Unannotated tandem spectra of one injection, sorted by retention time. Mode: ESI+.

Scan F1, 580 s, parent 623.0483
strong (>30%): 477.987 540.006
medium (5-30%): 339.253 351.962 393.964 413.977 415.970 455.983 475.992 558.018

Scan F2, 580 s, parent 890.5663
strong (>30%): 627.532 773.513 832.583 833.586
medium (5-30%): 283.021 341.306 628.542 629.553 774.522 834.598

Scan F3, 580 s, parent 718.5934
strong (>30%): 184.072 264.269
medium (5-30%): 252.268 518.492 519.491 520.508 536.502 537.511 540.476 664.471

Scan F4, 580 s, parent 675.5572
strong (>30%): 184.073
medium (5-30%): 86.095 193.082 361.239 641.475
weak (<5%): 106.964 121.104 338.345 585.542

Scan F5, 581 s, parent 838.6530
strong (>30%): 184.072
medium (5-30%): 146.981 577.517 651.532 652.535 775.521 776.524 834.595 835.603 836.618

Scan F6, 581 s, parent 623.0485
strong (>30%): 477.991 540.007
medium (5-30%): 289.940 331.954 393.972 415.973 455.986 475.994 541.010 558.015

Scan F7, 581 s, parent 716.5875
strong (>30%): 184.072 264.266
medium (5-30%): 133.084 252.269 265.267 282.278 518.502 536.499 698.556 699.560

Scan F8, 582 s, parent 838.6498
strong (>30%): 184.073
medium (5-30%): 146.980 185.075 651.527 652.529 775.525 776.525 834.593 835.603 836.614

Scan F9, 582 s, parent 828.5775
strong (>30%): 146.981 184.072 649.516 650.518 773.509 774.509
medium (5-30%): 86.097 185.074 627.531 775.513

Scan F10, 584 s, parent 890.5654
strong (>30%): 627.537 628.541 832.584 833.587 834.593
medium (5-30%): 629.546 630.550 773.515 808.586 835.609

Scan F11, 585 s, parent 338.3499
strong (>30%): 69.070 81.070 83.085 95.085 97.064 97.101 102.092 107.085 111.079 135.116

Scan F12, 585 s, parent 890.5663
strong (>30%): 627.538 832.580 833.585 834.590
medium (5-30%): 341.304 628.535 629.555 649.524 773.506 835.605

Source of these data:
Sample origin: Homo sapiens
Mass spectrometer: maXis
Clinical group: inflammatory bowel disease
Material: blood serum
Data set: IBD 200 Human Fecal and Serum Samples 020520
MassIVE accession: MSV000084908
